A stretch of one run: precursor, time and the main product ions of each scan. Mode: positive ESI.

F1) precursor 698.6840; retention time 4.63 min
Major, above 30% of base peak at m/z 360.3232,361.3271.

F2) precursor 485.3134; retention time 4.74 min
Major, above 30% of base peak at m/z 351.2554,485.3167.
Moderate, 5-30% at m/z 369.2692,425.2928.
Minor, below 5% at m/z 425.3274.

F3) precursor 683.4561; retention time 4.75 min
Major, above 30% of base peak at m/z 622.3100,623.3165,683.4629.
Moderate, 5-30% at m/z 59.0637,510.1895,511.2056,545.2847,567.2573,622.3373,624.3167.
Minor, below 5% at m/z 272.2164,336.1821,566.2563.

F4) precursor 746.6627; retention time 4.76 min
Major, above 30% of base peak at m/z 360.3208,409.3303.
Moderate, 5-30% at m/z 184.0732,746.6543.
Minor, below 5% at m/z 125.1076.

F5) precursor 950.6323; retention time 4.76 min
Major, above 30% of base peak at m/z 950.6304.
Moderate, 5-30% at m/z 259.1683,543.2948,621.3086,691.3375,709.3566,765.4188,803.4747,821.4788.
Minor, below 5% at m/z 415.1735,471.2303,509.1852,527.2819,565.2408,581.3511,599.3591,638.3236,638.3419,655.4197,747.3972,747.4167,859.5364,877.5251,877.5652,897.6010,915.6008,933.6131,947.5873.

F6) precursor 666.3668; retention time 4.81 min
Major, above 30% of base peak at m/z 621.3078,666.3654.
Moderate, 5-30% at m/z 509.1839,565.2449.
Minor, below 5% at m/z 335.1759,433.1519,453.1216.

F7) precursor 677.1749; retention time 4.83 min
Major, above 30% of base peak at m/z 184.0727.
Moderate, 5-30% at m/z 185.0791.

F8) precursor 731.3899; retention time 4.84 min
Major, above 30% of base peak at m/z 111.0921,731.3865.
Moderate, 5-30% at m/z 184.0744,414.3058,713.5015.
Minor, below 5% at m/z 96.0747,111.0650,644.2941.

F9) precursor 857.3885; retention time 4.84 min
Major, above 30% of base peak at m/z 237.0839,857.3793.
Moderate, 5-30% at m/z 195.0358.
Minor, below 5% at m/z 116.9684,643.2916.

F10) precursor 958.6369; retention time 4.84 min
Major, above 30% of base peak at m/z 621.3083,958.6422.
Moderate, 5-30% at m/z 509.1839,565.2489.

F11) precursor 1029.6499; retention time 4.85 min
Major, above 30% of base peak at m/z 643.2915.
Moderate, 5-30% at m/z 621.2999,622.3137,638.3342,639.3296.
Minor, below 5% at m/z 509.2025.

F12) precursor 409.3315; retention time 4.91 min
Major, above 30% of base peak at m/z 409.3280.
Moderate, 5-30% at m/z 149.0230,150.0273,392.2888.
Minor, below 5% at m/z 57.0723,59.0622,71.0867,85.1027,151.0754,165.0906,167.0334,168.0406,177.0898,179.1064,195.0371,195.1209,205.1232,233.1484,251.1638,265.1806,279.1949,293.2178,321.2425,335.2645,373.3161,379.2677,391.3227,392.3569.

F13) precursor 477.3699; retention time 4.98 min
Major, above 30% of base peak at m/z 59.0627,477.3685.
Minor, below 5% at m/z 177.1149,195.0344,416.9901,417.1631,442.3210,460.3010.

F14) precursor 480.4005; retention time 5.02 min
Major, above 30% of base peak at m/z 445.3664,463.3782,480.3972.
Moderate, 5-30% at m/z 167.0676,203.1380,319.3332,385.3510,403.3564,417.3771.
Minor, below 5% at m/z 127.0361,137.0565,149.0959,179.0684,193.1179,207.2115,217.1528,221.1479,223.0542,281.0506,297.0915,319.3186,333.2804,337.3197,337.3598,399.3537,427.3524,445.1047,463.4168.

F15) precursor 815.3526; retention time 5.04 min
Major, above 30% of base peak at m/z 195.0351,815.3412.
Minor, below 5% at m/z 116.9675,184.0706,718.5927,752.3337.

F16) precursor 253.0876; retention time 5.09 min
Major, above 30% of base peak at m/z 59.0629,116.9681,195.0362.
Moderate, 5-30% at m/z 134.9791,253.0905.
Minor, below 5% at m/z 88.9372,114.9530,152.9897.

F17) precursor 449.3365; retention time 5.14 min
Major, above 30% of base peak at m/z 59.0630.
Moderate, 5-30% at m/z 195.0385,408.3592.
Minor, below 5% at m/z 431.4048.

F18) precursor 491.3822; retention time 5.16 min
Major, above 30% of base peak at m/z 59.0625,456.3549,491.3871.
Moderate, 5-30% at m/z 195.0397.
Minor, below 5% at m/z 117.0344,118.0363,310.8979,418.2046,435.2402,456.3296.

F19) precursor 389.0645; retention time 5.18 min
Major, above 30% of base peak at m/z 195.0353.
Moderate, 5-30% at m/z 116.9677,134.9784,371.0527,389.0636.
Minor, below 5% at m/z 152.9912.

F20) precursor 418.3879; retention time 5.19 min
Major, above 30% of base peak at m/z 383.3517,401.3566.
Moderate, 5-30% at m/z 137.1374,291.3013,309.3179,358.2598,383.2890,383.3193,418.3903.
Minor, below 5% at m/z 57.0731,71.0887,95.0840,109.1068,123.1185,349.2448.

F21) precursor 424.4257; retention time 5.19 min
Major, above 30% of base peak at m/z 59.0625,424.4236.
Moderate, 5-30% at m/z 239.1526,407.3395.
Minor, below 5% at m/z 89.0596,149.0226,230.2482,364.1936,407.3972.

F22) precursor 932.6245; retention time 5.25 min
Major, above 30% of base peak at m/z 259.1696,859.5297,897.5750,915.5878,932.6172.
Moderate, 5-30% at m/z 599.4906,637.4076,785.4667,803.4562,803.4818.
Minor, below 5% at m/z 203.1069,542.2885,581.3403,639.4072,698.5142,841.4984,841.5294,872.4927,872.5350.

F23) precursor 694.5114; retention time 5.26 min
Major, above 30% of base peak at m/z 579.5275,694.5197.
Moderate, 5-30% at m/z 458.4207,474.4654.
Minor, below 5% at m/z 253.2567,492.4695,492.4937,654.4155,664.9630,664.9957,677.4582.

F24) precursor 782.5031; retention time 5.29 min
Major, above 30% of base peak at m/z 638.4460,697.5200,782.5013.
Moderate, 5-30% at m/z 184.0723,514.4576.
Minor, below 5% at m/z 616.4206,617.4214,723.5032,764.5703.

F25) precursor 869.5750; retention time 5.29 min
Major, above 30% of base peak at m/z 675.5414.
Moderate, 5-30% at m/z 184.0722,869.5775.
Minor, below 5% at m/z 697.5112,749.4577.

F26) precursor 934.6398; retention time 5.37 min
Major, above 30% of base peak at m/z 934.6369.
Moderate, 5-30% at m/z 415.1742,471.2360,527.2972,581.2356,637.2960,675.3480,693.3598,731.4116,749.4222,805.4816.
Minor, below 5% at m/z 563.2254,583.3597,619.2874,639.4225,787.4729,843.5350,861.5471,899.5984,917.6092.

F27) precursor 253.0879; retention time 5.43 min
Major, above 30% of base peak at m/z 59.0625,116.9682,195.0357.
Moderate, 5-30% at m/z 134.9783,253.0886.
Minor, below 5% at m/z 88.9364,114.9536,152.9898.

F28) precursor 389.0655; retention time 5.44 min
Major, above 30% of base peak at m/z 195.0364.
Moderate, 5-30% at m/z 116.9680,134.9785,371.0561.
Minor, below 5% at m/z 389.0659.

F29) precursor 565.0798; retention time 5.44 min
Major, above 30% of base peak at m/z 195.0352,371.0538.
Moderate, 5-30% at m/z 252.9636,310.9969,329.0058,565.0833.
Minor, below 5% at m/z 116.9674,118.9862,268.9472,295.0019,353.0446.

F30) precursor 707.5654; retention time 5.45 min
Major, above 30% of base peak at m/z 707.5649.
Moderate, 5-30% at m/z 524.4888,524.5128,648.4817,648.5067.
Minor, below 5% at m/z 59.0645,184.0737,494.4972.

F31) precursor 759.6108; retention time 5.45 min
Major, above 30% of base peak at m/z 184.0726,701.5569.
Minor, below 5% at m/z 185.0758.

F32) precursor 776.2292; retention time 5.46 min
Major, above 30% of base peak at m/z 355.0692,371.0985,776.2314.
Moderate, 5-30% at m/z 223.0625,266.9999,281.0505,297.0826,341.0166,415.0298,429.0888,445.1189,503.1061,741.1976.
Minor, below 5% at m/z 184.0718,207.0316,221.0798,299.0602,389.1128,503.2817,519.1080,519.1332,593.4471,593.4758,717.4402,723.5319,725.1411,741.1694,741.2295.

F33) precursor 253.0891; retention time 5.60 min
Major, above 30% of base peak at m/z 59.0627,116.9683,195.0364.
Moderate, 5-30% at m/z 253.0902.
Minor, below 5% at m/z 88.9371,114.9529,134.9784,152.9895.

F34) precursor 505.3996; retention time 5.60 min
Major, above 30% of base peak at m/z 59.0629,505.3981.
Minor, below 5% at m/z 403.3635,445.3624.

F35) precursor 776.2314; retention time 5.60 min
Major, above 30% of base peak at m/z 355.0688,371.1023,776.2281.
Moderate, 5-30% at m/z 184.0753,223.0620,266.9989,281.0534,297.0827,341.0171,429.0899,445.1216,503.1111,741.1884.
Minor, below 5% at m/z 149.0472,167.0546,185.0758,207.0336,221.0803,299.0667,315.0927,324.9923,389.1095,415.0368,519.1243,519.1420,521.3718,593.4514,717.4153.

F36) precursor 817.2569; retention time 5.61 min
Major, above 30% of base peak at m/z 817.2542.
Moderate, 5-30% at m/z 59.0622,759.5716.
Minor, below 5% at m/z 184.0746,195.0392,429.3698,711.5437,757.3260,758.5435.

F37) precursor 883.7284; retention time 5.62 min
Major, above 30% of base peak at m/z 469.3632,689.5567.
Moderate, 5-30% at m/z 184.0728,437.3594,883.7285.

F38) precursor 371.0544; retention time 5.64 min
Major, above 30% of base peak at m/z 116.9685,195.0360,371.0576.
Moderate, 5-30% at m/z 59.0628,184.8583,268.2642,268.9490,286.9597,310.9966,329.0137,353.0417,361.7564.
Minor, below 5% at m/z 129.0540,134.9768,162.9525,192.8929,250.9879,311.0190,311.1579.

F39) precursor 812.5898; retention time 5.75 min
Major, above 30% of base peak at m/z 754.5334,812.5869.
Moderate, 5-30% at m/z 184.0727,627.5268.
Minor, below 5% at m/z 752.5125.

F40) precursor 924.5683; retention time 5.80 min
Major, above 30% of base peak at m/z 730.5363,924.5631.
Moderate, 5-30% at m/z 184.0732.

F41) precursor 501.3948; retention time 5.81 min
Major, above 30% of base peak at m/z 341.3045,483.3821.
Moderate, 5-30% at m/z 117.0372,199.1138,409.3485,501.3877.
Minor, below 5% at m/z 195.0374,217.1223,267.2649,285.2763,442.9954,466.3465,483.4260.

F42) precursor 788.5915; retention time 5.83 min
Major, above 30% of base peak at m/z 730.5359,788.5867.
Moderate, 5-30% at m/z 184.0728.
Minor, below 5% at m/z 603.5316.

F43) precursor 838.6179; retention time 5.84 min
Major, above 30% of base peak at m/z 780.5518.
Moderate, 5-30% at m/z 184.0730.
Minor, below 5% at m/z 653.5441.

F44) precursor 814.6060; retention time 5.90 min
Major, above 30% of base peak at m/z 756.5515.
Moderate, 5-30% at m/z 184.0732,814.6036.
Minor, below 5% at m/z 629.5415.

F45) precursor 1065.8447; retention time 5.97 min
Major, above 30% of base peak at m/z 703.5747,725.5532,1065.8469.
Moderate, 5-30% at m/z 184.0730,666.4786.
Minor, below 5% at m/z 704.5711.

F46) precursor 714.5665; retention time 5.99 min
Major, above 30% of base peak at m/z 184.0732,666.4832,703.5687.
Moderate, 5-30% at m/z 542.4885,573.4881.
Minor, below 5% at m/z 502.4994,685.5336,704.5610.

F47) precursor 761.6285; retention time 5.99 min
Major, above 30% of base peak at m/z 703.5724.
Moderate, 5-30% at m/z 184.0731,761.6202.

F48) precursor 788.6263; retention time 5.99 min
Major, above 30% of base peak at m/z 788.6226.
Moderate, 5-30% at m/z 184.0732,603.5339,647.4997,730.5358.
Minor, below 5% at m/z 124.9996,330.2801,361.2690,594.4800,728.5744,770.6053,780.5502.

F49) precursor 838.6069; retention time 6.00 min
Major, above 30% of base peak at m/z 780.5508.
Moderate, 5-30% at m/z 184.0732,838.6042.
Minor, below 5% at m/z 653.5466.

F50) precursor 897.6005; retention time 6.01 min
Major, above 30% of base peak at m/z 703.5728.
Moderate, 5-30% at m/z 184.0726,897.5975.

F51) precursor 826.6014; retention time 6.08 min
Major, above 30% of base peak at m/z 768.5529,826.5956.
Moderate, 5-30% at m/z 184.0732.
Minor, below 5% at m/z 627.5333.

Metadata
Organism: Homo sapiens
Material: fasted plasma
Clinical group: healthy control
Method: positive mode QTOF
Data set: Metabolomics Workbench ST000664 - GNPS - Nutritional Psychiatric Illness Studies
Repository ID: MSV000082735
